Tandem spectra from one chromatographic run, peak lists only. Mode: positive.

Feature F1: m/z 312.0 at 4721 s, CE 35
```text
311.9; 98%
295.1; 5%
294.1; 15%
283.9; 100%
269.7; 41%
247.9; 17%
247.0; 7%
245.9; 36%
210.9; 4%
205.8; 8%
203.8; 9%
155.9; 3%
```

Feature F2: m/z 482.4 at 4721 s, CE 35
```text
465.0; 100%
283.1; 72%
```

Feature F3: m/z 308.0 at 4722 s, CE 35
```text
307.9; 100%
290.3; 3%
279.9; 95%
265.9; 43%
245.0; 8%
243.9; 54%
209.0; 5%
208.0; 5%
201.8; 12%
```

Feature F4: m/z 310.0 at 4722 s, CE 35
```text
309.9; 95%
292.1; 4%
281.9; 100%
267.8; 42%
246.0; 31%
245.2; 5%
244.0; 17%
208.1; 4%
203.8; 9%
201.9; 5%
```

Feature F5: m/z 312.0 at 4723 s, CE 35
```text
311.9; 100%
295.0; 4%
294.0; 10%
285.0; 4%
283.9; 94%
269.9; 38%
247.8; 22%
245.9; 31%
209.0; 3%
205.9; 6%
203.9; 13%
```

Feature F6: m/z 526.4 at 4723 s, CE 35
```text
509.0; 59%
327.1; 100%
```

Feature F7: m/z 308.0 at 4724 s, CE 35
```text
307.9; 100%
290.1; 5%
279.9; 87%
265.9; 38%
245.0; 8%
244.0; 50%
209.0; 3%
208.0; 4%
201.9; 14%
```

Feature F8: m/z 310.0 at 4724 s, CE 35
```text
309.9; 100%
292.1; 3%
281.9; 93%
267.8; 40%
247.0; 4%
246.0; 33%
243.9; 19%
209.0; 4%
203.9; 9%
201.8; 5%
```

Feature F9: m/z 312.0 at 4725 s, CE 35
```text
311.9; 88%
294.9; 6%
294.0; 13%
283.9; 100%
276.1; 4%
270.9; 6%
269.8; 38%
252.1; 5%
249.0; 4%
247.9; 20%
246.9; 8%
246.0; 43%
205.9; 5%
204.0; 9%
```

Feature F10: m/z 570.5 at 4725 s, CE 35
```text
553.2; 25%
552.5; 7%
542.0; 7%
541.3; 9%
371.2; 100%
```

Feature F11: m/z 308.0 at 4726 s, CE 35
```text
307.9; 100%
289.9; 7%
281.0; 3%
279.9; 88%
265.8; 36%
245.0; 8%
243.9; 57%
209.0; 4%
207.9; 3%
201.9; 12%
```

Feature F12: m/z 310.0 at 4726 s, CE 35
```text
309.9; 100%
281.9; 94%
267.8; 41%
247.0; 4%
245.8; 38%
244.0; 15%
203.9; 10%
201.9; 5%
```

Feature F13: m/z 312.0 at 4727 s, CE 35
```text
312.0; 82%
295.1; 3%
294.1; 9%
284.0; 100%
270.9; 5%
269.9; 32%
252.1; 5%
248.0; 17%
246.0; 37%
211.0; 3%
205.9; 3%
203.8; 5%
114.0; 4%
```

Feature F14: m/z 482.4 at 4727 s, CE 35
```text
464.9; 100%
283.1; 72%
```

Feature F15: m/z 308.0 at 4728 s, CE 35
```text
307.9; 100%
290.0; 7%
279.9; 96%
265.8; 40%
245.0; 7%
243.9; 50%
208.9; 3%
208.1; 4%
201.9; 13%
174.9; 3%
```

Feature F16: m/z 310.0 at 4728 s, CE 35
```text
309.9; 100%
292.1; 4%
281.9; 84%
267.8; 39%
246.9; 4%
246.0; 30%
245.3; 5%
243.9; 17%
203.9; 10%
202.0; 4%
```

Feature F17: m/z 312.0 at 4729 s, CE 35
```text
312.0; 84%
295.0; 7%
293.9; 14%
283.9; 100%
269.8; 37%
266.7; 5%
249.0; 4%
248.0; 17%
246.9; 5%
245.9; 39%
210.9; 6%
203.9; 11%
```

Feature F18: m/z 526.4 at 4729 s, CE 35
```text
509.0; 62%
327.0; 100%
```

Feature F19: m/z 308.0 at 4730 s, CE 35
```text
307.9; 100%
290.1; 6%
280.9; 4%
279.9; 97%
265.8; 41%
244.9; 6%
243.9; 51%
209.0; 5%
207.9; 5%
202.0; 14%
```

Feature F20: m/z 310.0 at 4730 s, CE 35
```text
309.9; 100%
292.1; 4%
282.0; 87%
267.9; 40%
247.0; 5%
245.9; 35%
243.9; 18%
209.0; 3%
203.9; 9%
201.9; 5%
```

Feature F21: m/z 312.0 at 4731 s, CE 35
```text
311.9; 94%
294.9; 5%
294.0; 12%
283.9; 100%
276.1; 3%
269.8; 36%
248.0; 15%
246.9; 5%
246.0; 41%
210.0; 3%
205.8; 6%
204.0; 8%
```

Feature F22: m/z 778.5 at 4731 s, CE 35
```text
761.4; 19%
760.6; 25%
740.3; 18%
717.5; 17%
715.5; 17%
672.7; 18%
647.1; 17%
592.4; 32%
518.1; 42%
500.3; 100%
419.4; 16%
367.9; 19%
357.3; 34%
327.1; 16%
```

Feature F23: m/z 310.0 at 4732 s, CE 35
```text
309.9; 100%
292.1; 3%
281.9; 94%
268.0; 37%
267.4; 3%
246.9; 5%
245.9; 37%
244.0; 18%
203.9; 9%
202.0; 6%
```

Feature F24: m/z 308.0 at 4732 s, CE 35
```text
307.9; 100%
290.1; 7%
281.0; 3%
279.9; 97%
265.9; 40%
244.9; 7%
244.0; 50%
209.0; 3%
208.0; 4%
201.9; 16%
```

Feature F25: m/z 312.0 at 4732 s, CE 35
```text
311.9; 91%
295.0; 5%
294.1; 13%
283.9; 100%
276.1; 4%
269.8; 41%
267.1; 3%
248.0; 16%
247.2; 6%
245.9; 33%
211.0; 4%
208.6; 4%
205.9; 5%
203.9; 10%
```

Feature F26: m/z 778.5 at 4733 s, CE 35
```text
760.6; 49%
759.6; 18%
734.3; 25%
719.6; 25%
718.7; 21%
637.3; 25%
617.4; 21%
593.3; 34%
591.9; 74%
562.4; 18%
518.3; 60%
500.3; 50%
375.8; 100%
309.6; 21%
```

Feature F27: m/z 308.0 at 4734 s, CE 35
```text
307.9; 100%
290.1; 6%
279.9; 97%
265.8; 42%
244.9; 9%
243.9; 52%
209.0; 5%
208.0; 5%
201.9; 14%
```

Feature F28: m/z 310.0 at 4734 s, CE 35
```text
309.9; 100%
291.9; 3%
281.9; 97%
267.9; 43%
247.1; 5%
245.9; 31%
245.2; 7%
243.9; 17%
209.1; 3%
208.0; 3%
203.8; 10%
201.9; 4%
```

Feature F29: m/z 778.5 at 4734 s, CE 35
```text
760.3; 100%
743.7; 31%
742.0; 25%
718.4; 32%
704.0; 23%
684.5; 39%
593.4; 26%
590.8; 23%
533.7; 59%
518.5; 55%
517.8; 43%
500.4; 75%
375.9; 26%
301.1; 40%
```

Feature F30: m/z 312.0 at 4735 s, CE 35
```text
312.0; 94%
295.0; 8%
294.0; 14%
284.9; 4%
283.8; 100%
276.2; 4%
269.8; 33%
266.1; 4%
252.2; 3%
248.0; 20%
246.0; 31%
211.0; 4%
203.8; 12%
176.8; 3%
```

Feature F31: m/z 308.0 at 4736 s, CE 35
```text
307.9; 100%
290.2; 7%
280.8; 3%
279.9; 96%
265.8; 41%
245.0; 5%
243.9; 52%
209.0; 5%
207.9; 4%
201.9; 16%
```

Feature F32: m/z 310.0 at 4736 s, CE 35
```text
309.9; 100%
292.1; 3%
281.9; 88%
267.9; 41%
246.9; 4%
246.0; 31%
243.9; 15%
208.9; 3%
203.8; 10%
202.0; 5%
```

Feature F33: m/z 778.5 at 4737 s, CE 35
```text
761.1; 16%
760.3; 25%
716.5; 16%
680.1; 15%
647.5; 26%
599.4; 22%
595.6; 32%
592.2; 30%
587.4; 39%
535.6; 39%
518.0; 61%
500.4; 100%
307.8; 15%
281.1; 47%
```

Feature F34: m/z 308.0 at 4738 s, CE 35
```text
307.9; 100%
290.1; 8%
279.9; 98%
265.8; 40%
245.0; 6%
243.9; 57%
209.1; 4%
208.0; 4%
201.9; 15%
174.9; 3%
```

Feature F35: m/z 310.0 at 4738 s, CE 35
```text
309.9; 100%
292.0; 5%
281.9; 100%
267.8; 41%
247.1; 5%
246.0; 31%
245.1; 4%
244.0; 20%
209.0; 3%
204.0; 9%
201.8; 4%
```

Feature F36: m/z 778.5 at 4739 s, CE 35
```text
760.5; 16%
759.7; 18%
695.8; 15%
675.4; 26%
620.5; 14%
605.8; 15%
592.3; 58%
591.6; 35%
518.3; 42%
500.3; 100%
490.5; 19%
468.3; 19%
375.5; 22%
265.0; 35%
```

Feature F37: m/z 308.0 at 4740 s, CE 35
```text
307.9; 100%
290.0; 6%
279.9; 95%
265.9; 40%
244.9; 6%
243.9; 56%
209.0; 4%
208.0; 4%
201.8; 15%
174.9; 3%
```

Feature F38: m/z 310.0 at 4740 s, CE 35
```text
309.9; 100%
291.9; 4%
282.0; 95%
267.9; 43%
246.9; 4%
246.0; 33%
245.0; 3%
243.9; 15%
203.9; 10%
201.9; 6%
```

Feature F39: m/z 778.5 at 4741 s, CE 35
```text
761.3; 21%
760.4; 29%
747.5; 35%
742.1; 57%
727.4; 23%
704.1; 27%
679.5; 24%
593.5; 35%
592.3; 29%
518.4; 49%
500.4; 100%
463.0; 27%
461.4; 33%
457.2; 23%
```

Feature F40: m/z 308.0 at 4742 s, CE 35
```text
307.9; 98%
290.0; 6%
279.9; 100%
265.8; 41%
244.9; 9%
243.9; 54%
209.0; 5%
208.0; 3%
201.9; 15%
```

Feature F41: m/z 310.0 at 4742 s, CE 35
```text
309.9; 100%
292.1; 4%
281.9; 94%
267.9; 42%
247.1; 4%
245.9; 37%
243.9; 17%
208.9; 3%
203.9; 9%
201.8; 4%
```

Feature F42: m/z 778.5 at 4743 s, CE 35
```text
760.3; 55%
746.3; 29%
742.9; 15%
719.1; 22%
664.5; 16%
655.1; 16%
595.6; 22%
593.3; 35%
592.3; 39%
591.3; 76%
568.2; 16%
518.3; 65%
500.1; 100%
449.8; 27%
```

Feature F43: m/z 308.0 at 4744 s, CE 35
```text
307.9; 100%
290.1; 7%
280.8; 3%
279.9; 99%
265.9; 45%
245.0; 8%
243.9; 53%
209.0; 5%
207.9; 5%
201.8; 15%
```

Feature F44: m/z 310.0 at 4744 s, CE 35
```text
309.9; 97%
281.9; 100%
267.9; 43%
247.0; 5%
246.0; 35%
245.2; 4%
244.0; 19%
203.8; 10%
201.9; 5%
```

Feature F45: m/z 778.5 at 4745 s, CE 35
```text
761.2; 7%
759.3; 9%
745.7; 15%
742.7; 20%
739.1; 16%
732.2; 19%
720.3; 10%
710.1; 11%
592.2; 25%
591.5; 13%
518.2; 63%
500.2; 100%
353.2; 8%
346.3; 16%
```

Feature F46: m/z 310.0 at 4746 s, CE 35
```text
309.9; 100%
281.9; 99%
267.8; 48%
247.0; 5%
245.9; 34%
245.2; 4%
243.9; 18%
203.8; 7%
202.0; 4%
```

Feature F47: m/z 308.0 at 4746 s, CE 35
```text
307.9; 100%
290.0; 6%
280.9; 3%
279.9; 85%
265.9; 39%
244.9; 8%
243.9; 52%
209.0; 5%
208.1; 4%
201.8; 14%
```

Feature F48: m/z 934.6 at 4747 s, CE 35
```text
916.7; 25%
908.3; 19%
889.1; 21%
782.9; 17%
754.7; 20%
737.9; 27%
594.2; 88%
593.3; 39%
592.1; 17%
576.3; 23%
338.2; 100%
337.3; 44%
313.3; 71%
259.8; 16%
```

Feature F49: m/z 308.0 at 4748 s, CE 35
```text
307.9; 100%
289.9; 7%
279.9; 93%
265.8; 38%
245.0; 7%
243.9; 54%
208.9; 5%
208.0; 4%
201.9; 16%
174.9; 3%
```

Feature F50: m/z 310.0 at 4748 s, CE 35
```text
309.9; 100%
292.1; 3%
281.9; 96%
267.8; 47%
247.0; 5%
245.9; 43%
243.9; 18%
208.0; 3%
203.8; 11%
201.9; 5%
```

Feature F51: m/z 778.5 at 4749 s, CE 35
```text
760.5; 33%
745.7; 14%
742.2; 22%
735.1; 12%
694.2; 11%
637.0; 10%
631.4; 11%
592.1; 24%
518.3; 25%
500.2; 100%
487.2; 11%
415.3; 12%
311.4; 12%
303.0; 9%
```

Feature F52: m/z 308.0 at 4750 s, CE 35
```text
307.9; 100%
290.0; 6%
279.9; 97%
265.8; 42%
245.0; 8%
243.9; 50%
209.0; 4%
207.9; 4%
201.9; 15%
174.9; 3%
```

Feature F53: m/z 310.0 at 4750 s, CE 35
```text
309.8; 100%
292.1; 4%
281.9; 84%
267.8; 37%
246.9; 4%
246.0; 32%
245.1; 4%
243.9; 15%
208.9; 3%
203.9; 10%
201.9; 4%
```

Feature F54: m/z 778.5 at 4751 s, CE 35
```text
760.4; 34%
759.6; 11%
720.1; 31%
719.1; 19%
614.6; 11%
595.6; 11%
592.1; 43%
577.4; 17%
548.9; 33%
518.3; 100%
513.5; 16%
500.1; 72%
467.3; 17%
421.5; 12%
```

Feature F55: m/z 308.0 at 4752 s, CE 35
```text
307.9; 100%
290.1; 5%
279.9; 95%
265.8; 40%
245.0; 8%
244.0; 56%
208.1; 5%
201.9; 15%
```

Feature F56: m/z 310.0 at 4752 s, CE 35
```text
309.9; 100%
292.0; 6%
282.0; 96%
267.9; 45%
247.1; 4%
246.0; 37%
245.0; 3%
243.9; 18%
208.0; 3%
203.9; 9%
202.0; 5%
```

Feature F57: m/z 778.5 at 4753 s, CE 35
```text
761.2; 27%
744.2; 19%
732.7; 17%
706.6; 15%
687.5; 16%
644.2; 11%
620.3; 10%
616.5; 24%
592.2; 20%
558.7; 10%
518.3; 87%
500.3; 100%
452.4; 20%
273.3; 10%
```

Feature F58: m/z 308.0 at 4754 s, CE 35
```text
307.9; 100%
290.1; 5%
279.9; 88%
265.8; 37%
245.0; 7%
243.9; 50%
209.0; 4%
208.0; 3%
201.9; 14%
```

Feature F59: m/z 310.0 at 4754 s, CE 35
```text
309.8; 100%
292.1; 4%
281.9; 95%
267.8; 38%
246.9; 6%
245.9; 39%
243.9; 19%
208.0; 3%
203.8; 9%
201.9; 6%
```

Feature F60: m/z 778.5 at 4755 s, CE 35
```text
760.5; 22%
759.7; 32%
742.2; 16%
728.1; 16%
616.5; 14%
615.8; 64%
595.6; 32%
592.2; 27%
591.0; 28%
586.3; 15%
518.4; 39%
500.3; 100%
498.1; 16%
354.2; 12%
```

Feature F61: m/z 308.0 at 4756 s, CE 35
```text
307.9; 100%
290.2; 6%
279.9; 94%
265.8; 48%
245.0; 8%
244.0; 56%
209.0; 4%
207.9; 3%
201.9; 14%
```

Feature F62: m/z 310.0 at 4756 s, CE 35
```text
309.9; 100%
292.1; 5%
281.9; 95%
267.9; 43%
247.0; 4%
245.9; 36%
243.9; 19%
208.1; 3%
203.9; 10%
201.8; 4%
```

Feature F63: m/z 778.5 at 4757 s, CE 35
```text
760.3; 76%
743.6; 22%
742.8; 20%
742.0; 68%
720.2; 38%
655.2; 23%
616.1; 78%
595.5; 24%
593.2; 21%
592.3; 52%
590.9; 20%
518.2; 91%
500.3; 100%
380.5; 22%
```

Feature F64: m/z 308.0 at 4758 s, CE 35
```text
307.9; 100%
290.0; 6%
279.9; 93%
265.8; 41%
244.9; 9%
243.9; 53%
209.0; 5%
208.1; 3%
201.9; 15%
180.0; 3%
174.9; 3%
```

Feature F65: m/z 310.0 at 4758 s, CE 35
```text
309.8; 100%
291.8; 4%
281.9; 100%
267.9; 42%
246.9; 4%
246.0; 34%
245.2; 4%
243.9; 20%
203.9; 8%
201.9; 6%
```

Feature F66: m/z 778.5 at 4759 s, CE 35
```text
761.3; 33%
760.4; 88%
759.6; 21%
743.0; 22%
742.3; 67%
741.4; 20%
707.1; 27%
700.4; 16%
616.5; 51%
615.5; 23%
591.9; 47%
518.3; 80%
500.2; 100%
282.6; 24%
```

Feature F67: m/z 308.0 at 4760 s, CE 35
```text
307.9; 100%
290.1; 7%
281.0; 3%
279.9; 95%
265.9; 41%
244.9; 7%
244.0; 50%
209.0; 5%
208.0; 4%
201.9; 16%
```

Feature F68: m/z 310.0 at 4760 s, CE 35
```text
309.9; 100%
292.0; 5%
281.9; 99%
267.9; 41%
247.0; 5%
245.9; 37%
245.3; 4%
244.0; 22%
203.9; 11%
201.9; 5%
```

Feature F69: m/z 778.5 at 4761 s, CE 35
```text
760.4; 100%
759.4; 38%
742.1; 30%
741.1; 30%
706.5; 20%
700.4; 22%
659.5; 28%
616.6; 46%
615.7; 66%
592.3; 29%
591.1; 35%
518.1; 72%
500.1; 29%
465.1; 22%
```

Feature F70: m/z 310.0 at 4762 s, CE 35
```text
309.9; 100%
292.2; 3%
281.9; 99%
267.8; 45%
246.9; 4%
245.8; 40%
244.0; 17%
203.8; 10%
201.9; 5%
```

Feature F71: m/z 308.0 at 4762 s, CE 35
```text
307.9; 100%
290.2; 7%
279.8; 94%
265.8; 38%
245.0; 8%
243.9; 50%
209.1; 5%
207.9; 4%
201.8; 17%
174.9; 3%
```

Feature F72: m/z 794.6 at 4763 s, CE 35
```text
760.3; 9%
695.4; 4%
663.0; 3%
616.4; 100%
615.7; 34%
598.5; 11%
597.9; 4%
570.0; 3%
337.3; 4%
336.3; 4%
```

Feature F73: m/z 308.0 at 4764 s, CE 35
```text
308.0; 100%
290.2; 6%
279.9; 99%
265.8; 46%
244.9; 8%
243.9; 60%
209.0; 4%
208.0; 3%
201.9; 16%
```

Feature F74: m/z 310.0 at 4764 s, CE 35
```text
309.9; 100%
281.8; 97%
267.8; 37%
247.0; 5%
245.9; 41%
243.9; 18%
209.1; 4%
207.9; 3%
204.0; 9%
201.9; 5%
```

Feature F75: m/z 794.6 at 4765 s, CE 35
```text
786.4; 3%
760.5; 4%
737.5; 3%
712.8; 4%
616.4; 100%
615.5; 19%
598.5; 11%
337.6; 3%
336.7; 9%
335.1; 3%
334.4; 4%
```

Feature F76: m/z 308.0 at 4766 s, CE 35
```text
307.9; 97%
290.0; 7%
280.9; 3%
279.9; 100%
265.8; 41%
245.0; 7%
243.9; 50%
209.0; 3%
207.9; 4%
201.9; 13%
174.9; 3%
```

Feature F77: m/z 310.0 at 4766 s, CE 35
```text
309.9; 100%
292.0; 3%
281.9; 95%
267.8; 43%
246.9; 4%
245.9; 36%
245.1; 3%
244.0; 21%
209.0; 3%
203.9; 11%
201.9; 6%
```

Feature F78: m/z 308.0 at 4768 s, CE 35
```text
307.9; 100%
290.0; 7%
279.9; 91%
265.8; 39%
244.9; 9%
244.0; 48%
209.0; 5%
207.9; 6%
201.9; 15%
174.8; 3%
```

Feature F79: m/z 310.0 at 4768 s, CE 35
```text
309.9; 100%
292.1; 4%
281.9; 90%
267.8; 38%
247.0; 4%
245.9; 32%
245.2; 5%
244.0; 16%
208.0; 3%
203.8; 10%
201.8; 6%
```

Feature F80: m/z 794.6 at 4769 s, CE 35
```text
760.4; 9%
742.5; 4%
616.5; 100%
615.6; 23%
598.5; 12%
```

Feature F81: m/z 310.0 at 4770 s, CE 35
```text
309.9; 100%
292.2; 3%
281.9; 88%
267.8; 39%
246.9; 3%
245.9; 34%
243.9; 14%
209.0; 3%
203.9; 9%
201.9; 4%
```

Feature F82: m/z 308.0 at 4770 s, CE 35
```text
307.9; 100%
290.0; 6%
279.9; 93%
265.8; 38%
245.0; 8%
243.9; 49%
209.1; 5%
208.0; 4%
201.9; 14%
```

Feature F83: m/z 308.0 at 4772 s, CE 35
```text
307.9; 100%
290.0; 6%
279.9; 97%
265.9; 39%
245.0; 7%
243.9; 52%
209.1; 5%
208.2; 3%
201.9; 15%
```

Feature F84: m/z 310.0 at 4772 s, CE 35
```text
309.9; 100%
292.1; 3%
281.9; 92%
267.8; 44%
247.0; 5%
245.8; 39%
243.9; 16%
208.9; 3%
203.9; 9%
201.9; 4%
```

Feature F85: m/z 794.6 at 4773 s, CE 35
```text
786.6; 3%
777.3; 5%
760.3; 5%
737.3; 4%
616.5; 100%
615.3; 17%
598.3; 11%
451.9; 3%
337.0; 3%
```

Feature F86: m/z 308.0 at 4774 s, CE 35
```text
308.0; 98%
290.1; 6%
279.9; 100%
265.8; 45%
245.0; 7%
243.9; 54%
209.0; 4%
207.9; 4%
201.9; 16%
```

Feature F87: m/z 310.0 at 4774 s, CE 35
```text
309.9; 100%
292.1; 4%
281.9; 92%
267.8; 43%
247.1; 5%
246.0; 32%
243.9; 16%
203.8; 10%
201.9; 5%
```

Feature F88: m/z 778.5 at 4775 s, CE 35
```text
760.5; 67%
759.9; 27%
742.5; 46%
737.2; 56%
716.5; 47%
703.9; 36%
662.0; 39%
648.8; 26%
642.2; 28%
616.6; 39%
592.3; 42%
551.1; 37%
518.4; 100%
500.4; 72%
```

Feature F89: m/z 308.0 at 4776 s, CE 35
```text
307.9; 100%
290.1; 5%
280.9; 3%
279.9; 96%
265.9; 42%
245.0; 7%
243.9; 52%
209.0; 6%
208.0; 6%
201.9; 16%
```

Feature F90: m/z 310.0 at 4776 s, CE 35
```text
309.9; 100%
292.0; 4%
281.9; 100%
267.9; 44%
247.1; 4%
245.9; 38%
243.9; 19%
203.8; 9%
202.0; 5%
```

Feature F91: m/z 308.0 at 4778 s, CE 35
```text
307.9; 100%
290.1; 6%
279.9; 93%
265.9; 43%
245.0; 8%
244.0; 53%
209.0; 3%
207.9; 5%
201.9; 16%
174.9; 4%
```

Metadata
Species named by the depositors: Solanum lycopersicum
MS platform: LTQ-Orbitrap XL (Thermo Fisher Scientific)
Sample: dev stage: stage 3 fruit; organism: Solanum lycopersicum; tissue: fruit
Study: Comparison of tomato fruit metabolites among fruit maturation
